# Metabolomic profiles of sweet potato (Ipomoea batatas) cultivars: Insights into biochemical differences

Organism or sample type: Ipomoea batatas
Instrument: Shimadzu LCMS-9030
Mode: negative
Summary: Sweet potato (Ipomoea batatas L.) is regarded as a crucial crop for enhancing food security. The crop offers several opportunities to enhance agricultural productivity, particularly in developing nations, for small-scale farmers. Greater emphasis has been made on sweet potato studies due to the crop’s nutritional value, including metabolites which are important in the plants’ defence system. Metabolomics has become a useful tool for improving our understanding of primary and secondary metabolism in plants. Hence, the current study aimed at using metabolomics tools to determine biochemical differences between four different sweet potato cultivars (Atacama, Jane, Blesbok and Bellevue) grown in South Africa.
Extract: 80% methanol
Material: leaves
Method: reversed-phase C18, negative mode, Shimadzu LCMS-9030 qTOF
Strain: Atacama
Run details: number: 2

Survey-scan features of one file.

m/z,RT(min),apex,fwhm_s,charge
717.9859,6.22,1.1e3,2,2
716.8432,6.22,1.1e3,2,-
729.2790,6.22,1.0e3,6,1
975.5273,6.22,1.0e3,5,-
715.6548,6.22,1.0e3,3,-
726.0043,6.22,1.0e3,4,-
712.9931,6.22,1.0e3,6,-
725.4187,6.22,9.9e2,5,2
723.7914,6.22,3.3e3,5,-
722.8417,6.22,3.0e3,3,-
723.6966,6.22,2.2e3,5,3
724.1650,6.22,2.2e3,5,-
713.1133,6.22,2.0e3,6,1
716.0871,6.22,1.9e3,1,1
724.8672,6.22,1.9e3,4,-
715.4715,6.22,1.9e3,1,-
724.7716,6.22,1.7e3,4,-
715.9449,6.22,1.7e3,5,-
920.8584,6.22,1.5e3,5,2
723.5378,6.22,1.4e3,6,3
717.8765,6.22,1.3e3,5,-
716.4352,6.22,1.3e3,2,3
711.9270,6.22,1.2e3,2,-
716.6300,6.22,1.2e3,2,2
722.9049,6.23,2.7e3,5,1
277.2176,6.23,2.3e3,5,1
788.3544,6.23,2.2e3,6,-
724.9472,6.23,1.8e3,5,3
723.5711,6.23,1.7e3,6,3
713.7519,6.23,1.7e3,2,-
712.1724,6.23,1.5e3,4,-
724.6998,6.23,1.2e3,4,1
714.8962,6.23,1.2e3,4,-
716.6764,6.23,9.9e2,2,3
722.7480,6.23,4.2e3,4,-
775.2839,6.23,4.0e3,7,-
716.3449,6.23,3.7e3,6,1
973.5224,6.23,3.0e3,6,-
724.3278,6.23,2.3e3,4,-
721.1615,6.23,1.7e3,1,-
724.4871,6.23,1.6e3,6,2
714.7684,6.23,1.6e3,2,3
842.3296,6.23,1.6e3,6,-
725.5366,6.23,1.4e3,3,-
712.9265,6.23,1.4e3,5,-
677.0888,6.23,1.3e3,2,-
676.2793,6.23,1.3e3,4,-
724.6494,6.23,1.3e3,6,3
714.0617,6.23,1.2e3,1,-
724.7373,6.23,1.2e3,4,3
717.9191,6.23,1.2e3,3,3
713.9377,6.23,1.2e3,2,2
772.2870,6.23,1.0e3,6,-
779.2829,6.23,1.0e3,3,-
725.8997,6.23,1.0e3,2,-
723.6564,6.24,2.2e3,5,-
715.0238,6.24,2.0e3,2,-
714.8574,6.24,1.4e3,2,-
714.8024,6.24,1.4e3,2,-
765.2560,6.24,1.3e3,9,-
725.1645,6.24,1.1e3,4,3
765.3927,6.24,1.1e3,5,-
716.9353,6.24,1.1e3,2,3
770.2870,6.24,1.0e3,6,-
717.6648,6.24,9.8e2,3,2
807.3137,6.24,3.6e3,7,-
825.3304,6.24,2.5e3,6,-
717.3306,6.24,2.3e3,4,-
793.2977,6.24,2.2e3,7,-
723.6124,6.24,2.2e3,4,1
716.8583,6.24,1.8e3,1,-
712.0100,6.24,1.5e3,1,2
711.8954,6.24,1.5e3,4,3
718.0477,6.24,1.5e3,3,3
715.7634,6.24,1.4e3,4,-
724.5771,6.24,1.3e3,4,-
712.2815,6.24,1.2e3,2,-
717.6977,6.24,1.1e3,4,-
804.4030,6.24,1.1e3,4,-
779.3745,6.24,1.1e3,4,-
720.1967,6.24,1.0e3,1,-
723.7456,6.24,3.4e3,4,2
678.3705,6.24,3.3e3,5,-
724.4511,6.24,2.9e3,3,1
724.2023,6.24,2.7e3,5,-
398.1395,6.24,2.6e3,5,-
726.3753,6.24,1.9e3,4,-
713.9946,6.24,1.8e3,1,-
974.5262,6.24,1.8e3,6,-
713.2116,6.24,1.8e3,3,1
725.0322,6.24,1.7e3,4,-
713.1534,6.24,1.6e3,6,-
677.0434,6.24,1.5e3,1,-
776.3451,6.24,1.4e3,5,-
718.5999,6.24,1.3e3,4,-
725.5727,6.24,1.2e3,4,-
717.4058,6.24,1.2e3,3,3
717.3103,6.24,1.1e3,2,-
720.4501,6.24,1.1e3,2,-
677.1551,6.24,1.1e3,7,-
720.7441,6.24,1.0e3,1,3
715.6140,6.24,9.9e2,5,-
723.2897,6.25,3.6e3,6,-
759.3500,6.25,2.7e3,6,-
717.2839,6.25,2.0e3,2,1
714.9301,6.25,1.6e3,4,2
716.3981,6.25,1.6e3,1,2
717.6277,6.25,1.3e3,4,2
718.1819,6.25,1.5e3,2,-
716.5915,6.25,1.2e3,4,1
676.4446,6.25,1.2e3,4,2
716.2755,6.26,1.8e3,4,-
920.3558,6.26,1.7e3,6,-
718.4173,6.26,1.6e3,3,-
724.1321,6.26,1.6e3,4,-
713.4305,6.26,1.5e3,6,-
712.4203,6.26,1.3e3,5,-
715.1199,6.26,1.1e3,2,-
724.2715,6.26,3.2e3,3,-
777.2869,6.26,2.0e3,6,-
718.3113,6.26,1.9e3,1,-
719.2184,6.26,1.9e3,1,-
715.0610,6.26,1.9e3,2,-
676.3069,6.26,1.5e3,2,-
718.6707,6.26,1.4e3,2,-
714.0318,6.26,1.3e3,4,-
715.8225,6.26,1.1e3,2,-
717.9107,6.26,1.0e3,1,-
764.2505,6.26,1.7e3,13,-
675.2802,6.26,1.7e3,5,-
715.1849,6.26,1.7e3,6,-
724.5211,6.26,1.3e3,5,-
794.3005,6.26,1.2e3,7,-
709.3678,6.26,9.8e2,2,-
723.2546,6.27,3.2e3,6,-
722.4348,6.27,2.5e3,2,-
714.2473,6.27,2.3e3,14,-
716.1308,6.27,1.4e3,5,-
723.7644,6.27,1.1e3,2,-
721.6429,6.27,1.0e3,1,-
575.1659,6.27,1.4e3,3,-
704.2284,6.27,1.1e3,6,1
719.3510,6.27,1.0e3,2,-
579.8330,6.28,2.4e3,1,-
577.5151,6.28,1.5e3,1,-
712.1616,6.28,1.1e3,2,-
503.2422,6.28,2.0e3,9,1
574.5805,6.28,1.2e3,2,-
711.4217,6.28,1.2e3,11,-
721.2007,6.28,1.1e3,2,-
576.1920,6.29,1.1e3,1,-
575.0198,6.29,1.0e3,3,-
574.9720,6.29,1.7e3,2,-
576.7840,6.29,9.9e2,2,-
580.9704,6.30,2.6e3,3,-
574.4772,6.30,1.5e3,3,-
574.8618,6.30,1.4e3,3,-
580.1995,6.30,1.4e3,11,2
573.2865,6.30,1.2e3,4,-
581.9297,6.30,1.1e3,12,-
698.3704,6.30,1.1e3,6,-
579.9734,6.30,3.1e3,12,-
580.0313,6.30,2.5e3,11,-
580.4342,6.30,2.5e3,10,-
582.1696,6.30,2.3e3,16,-
580.5121,6.30,1.8e3,11,3
574.2798,6.30,1.6e3,2,-
574.4403,6.30,1.5e3,3,-
575.0401,6.30,1.3e3,1,-
578.6192,6.31,4.2e3,10,-
579.5421,6.31,2.2e3,11,-
802.2253,6.31,1.9e3,11,1
576.1613,6.31,1.5e3,4,-
722.1715,6.31,1.4e3,1,-
575.5970,6.31,1.3e3,2,-
575.3393,6.31,1.1e3,1,-
572.6806,6.31,1.0e3,3,3
579.8759,6.31,4.0e3,3,-
579.3560,6.31,3.3e3,11,-
800.2264,6.31,2.8e3,9,-
574.9880,6.31,2.3e3,2,-
579.8021,6.31,2.2e3,5,-
580.3981,6.31,2.0e3,12,2
576.6803,6.31,1.8e3,5,-
574.8086,6.31,1.8e3,1,-
581.0310,6.31,1.8e3,8,1
197.8079,6.31,1.7e3,3,-
576.5939,6.31,1.6e3,1,-
574.6614,6.31,1.3e3,3,-
576.8306,6.31,1.2e3,3,-
580.8653,6.31,1.2e3,3,-
581.5884,6.31,1.2e3,11,1
594.1903,6.31,1.2e3,1,-
594.9313,6.31,1.1e3,9,-
297.1532,6.31,3.7e3,10,-
579.4758,6.31,2.2e3,10,-
195.8113,6.31,1.4e3,2,-
573.9904,6.31,1.3e3,3,-
576.7917,6.31,1.3e3,1,-
574.9161,6.31,1.2e3,2,-
572.8834,6.31,1.1e3,2,3
594.9899,6.31,1.0e3,7,-
576.0377,6.31,9.8e2,3,-
578.5339,6.32,4.0e3,10,3
697.3668,6.32,3.4e3,5,-
578.5890,6.32,3.0e3,10,-
722.4482,6.32,2.2e3,2,-
703.2234,6.32,2.0e3,7,-
676.1890,6.32,2.0e3,11,-
580.5483,6.32,1.9e3,11,-
575.8405,6.32,1.4e3,3,-
576.9080,6.32,1.4e3,3,-
581.5122,6.32,1.3e3,11,1
594.8149,6.32,1.1e3,6,-
573.2420,6.32,1.1e3,1,-
573.0718,6.32,9.8e2,5,-
579.9127,6.32,3.5e3,9,-
578.4777,6.32,2.6e3,11,-
580.4761,6.32,2.5e3,9,-
677.1937,6.32,1.9e3,11,-
575.8589,6.32,1.8e3,2,-
576.2558,6.32,1.5e3,6,-
718.1384,6.32,1.4e3,3,-
579.7400,6.32,1.3e3,12,-
576.5371,6.32,1.2e3,3,-
575.2101,6.32,1.2e3,1,-
593.9699,6.32,1.2e3,3,-
723.5077,6.32,1.1e3,2,-
576.1249,6.32,9.8e2,2,2
580.3626,6.33,2.5e3,11,-
547.2689,6.33,9.8e2,5,-
579.8405,6.33,3.4e3,6,-
579.4437,6.33,3.1e3,10,3
723.1526,6.33,2.3e3,1,-
594.1629,6.33,2.2e3,2,-
722.0118,6.33,1.9e3,3,-
580.9269,6.33,1.9e3,10,-
574.5432,6.33,1.6e3,1,-
573.5094,6.33,1.2e3,2,-
575.0654,6.33,1.0e3,2,-
573.0295,6.33,1.0e3,3,-
580.0027,6.33,2.8e3,12,-
576.9516,6.33,2.2e3,4,-
576.8962,6.33,2.1e3,2,-
581.0928,6.33,1.6e3,10,-
574.2905,6.33,1.4e3,3,-
836.2032,6.33,1.4e3,8,-
574.9733,6.33,1.4e3,2,2
574.8394,6.33,1.4e3,1,-
579.7060,6.33,1.4e3,9,-
580.8110,6.33,1.1e3,11,-
572.9323,6.33,1.1e3,1,-
579.5959,6.33,9.9e2,2,-
579.1892,6.34,3.6e3,8,-
723.1644,6.34,3.5e3,2,-
723.2492,6.34,3.2e3,2,-
721.9334,6.34,2.7e3,3,-
593.8416,6.34,1.7e3,2,-
573.6391,6.34,1.1e3,4,-
580.9636,6.34,2.6e3,3,-
575.1610,6.34,2.2e3,6,2
579.5738,6.34,1.6e3,5,-
574.4975,6.34,1.5e3,1,-
581.3909,6.34,1.2e3,8,-
580.1360,6.35,2.1e3,7,2
575.0895,6.35,1.8e3,1,-
578.6731,6.35,1.8e3,10,-
577.5162,6.35,1.6e3,7,-
572.9923,6.35,1.4e3,4,-
579.6240,6.35,1.3e3,5,-
580.5830,6.35,1.2e3,12,-
581.1236,6.35,1.2e3,11,-
715.2540,6.35,1.1e3,2,-
574.6173,6.35,2.4e3,2,-
722.1522,6.35,1.9e3,4,-
574.7212,6.35,1.5e3,3,-
722.0677,6.35,1.5e3,3,-
724.4303,6.35,1.1e3,2,-
593.8617,6.35,1.1e3,3,-
721.4773,6.35,1.1e3,1,-
574.7440,6.35,2.8e3,4,-
581.5531,6.35,1.3e3,11,-
593.9574,6.35,1.1e3,1,-
593.7968,6.35,1.0e3,2,3
575.9481,6.36,1.3e3,3,-
594.9604,6.36,1.0e3,6,-
722.0959,6.36,1.7e3,5,-
722.4401,6.36,1.5e3,1,-
721.8989,6.36,1.2e3,3,-
573.1108,6.36,1.1e3,1,-
722.6528,6.36,1.1e3,3,-
566.2744,6.36,1.1e3,8,-
723.5069,6.36,1.0e3,1,-
713.1483,6.36,1.0e3,1,-
580.9737,6.37,2.9e3,2,2
579.5092,6.37,2.0e3,11,-
721.8314,6.37,1.4e3,2,1
582.6717,6.37,1.4e3,13,-
574.5787,6.37,1.3e3,3,-
576.3302,6.37,1.1e3,3,-
721.2351,6.37,1.1e3,4,-
723.1538,6.37,2.3e3,3,-
576.1052,6.37,1.5e3,4,-
574.9530,6.37,1.4e3,1,-
985.5446,6.37,1.1e3,5,1
578.6472,6.37,3.2e3,11,-
580.1679,6.37,1.9e3,10,-
838.2016,6.37,1.6e3,8,-
576.1745,6.37,1.3e3,4,-
593.7843,6.37,1.2e3,2,-
573.3992,6.37,1.1e3,3,-
794.3009,6.37,1.1e3,8,-
573.2819,6.37,1.1e3,1,-
595.4285,6.37,9.8e2,3,-
578.3656,6.38,3.0e3,3,-
581.0034,6.38,2.2e3,10,-
722.1823,6.38,2.1e3,5,-
581.0616,6.38,1.6e3,11,-
594.7872,6.38,1.2e3,3,-
675.4400,6.38,1.2e3,5,-
801.2290,6.38,1.1e3,12,-
594.8983,6.38,1.1e3,7,-
576.4836,6.38,1.0e3,2,-
565.2700,6.38,2.7e3,10,-
574.6772,6.38,1.8e3,1,-
574.6361,6.38,1.7e3,2,-
721.9990,6.38,1.7e3,2,-
580.8574,6.38,1.7e3,3,-
576.1578,6.38,1.6e3,2,-
722.2378,6.38,1.4e3,3,-
594.3925,6.38,1.3e3,4,3
722.2887,6.38,1.2e3,1,-
576.3149,6.38,1.1e3,2,-
663.2618,6.38,1.0e3,4,-
578.7328,6.39,3.6e3,10,-
579.9414,6.39,3.5e3,11,-
578.7616,6.39,3.3e3,10,-
718.1983,6.39,1.5e3,11,-
576.6762,6.39,1.4e3,3,-
723.7394,6.39,1.2e3,4,-
582.2811,6.39,1.8e3,12,-
574.8332,6.39,1.8e3,2,3
594.3594,6.39,1.7e3,3,-
723.3223,6.39,1.7e3,8,-
573.5997,6.39,1.3e3,2,-
579.6531,6.39,1.2e3,8,-
574.7703,6.39,1.0e3,2,-
715.2460,6.39,1.4e3,5,-
576.2424,6.39,1.2e3,2,-
593.1002,6.39,1.1e3,2,-
675.4730,6.39,1.1e3,3,-
576.6093,6.39,1.1e3,4,3
574.2574,6.39,1.0e3,2,-
593.3429,6.39,1.0e3,7,-
576.4976,6.39,1.0e3,2,-
578.5650,6.40,2.6e3,11,-
721.9656,6.40,2.0e3,2,-
722.1945,6.40,1.7e3,5,-
580.1189,6.40,1.1e3,1,-
593.8074,6.40,1.0e3,3,-
277.1566,6.40,1.3e3,4,-
717.2435,6.40,1.2e3,8,-
726.2022,6.40,1.2e3,2,-
576.2027,6.40,1.1e3,3,-
579.8845,6.41,4.0e3,4,-
593.1639,6.41,1.8e3,3,-
723.2590,6.41,1.6e3,3,-
594.0411,6.41,1.1e3,2,-
576.7981,6.41,1.1e3,4,-
721.3019,6.41,1.0e3,2,-
721.9073,6.41,1.0e3,2,-
576.1646,6.41,1.4e3,2,-
574.5477,6.41,1.1e3,3,-
575.1140,6.41,1.8e3,7,-
576.8250,6.41,1.8e3,4,-
721.8403,6.41,1.5e3,3,-
574.4590,6.41,1.2e3,4,-
579.2147,6.42,2.1e3,3,-
576.5556,6.42,1.4e3,3,-
574.7566,6.42,1.3e3,2,-
593.1869,6.42,3.0e3,1,-
578.4241,6.42,2.6e3,3,-
579.3916,6.42,2.3e3,14,-
579.4190,6.42,1.9e3,13,-
726.2098,6.42,1.8e3,6,-
576.3952,6.42,1.1e3,2,-
724.2112,6.43,3.5e3,6,-
309.1743,6.43,2.9e3,12,-
529.2934,6.43,2.0e3,7,-
576.7063,6.43,1.6e3,2,-
722.0446,6.43,1.3e3,2,-
575.0553,6.43,1.3e3,3,-
579.8327,6.43,2.3e3,3,-
707.2262,6.43,1.0e3,16,-
659.2617,6.44,2.3e3,35,-
769.2163,6.44,1.4e3,5,1
648.2612,6.44,1.2e3,15,-
391.2607,6.44,1.8e3,6,1
575.2542,6.44,1.5e3,3,-
576.9534,6.44,1.4e3,1,-
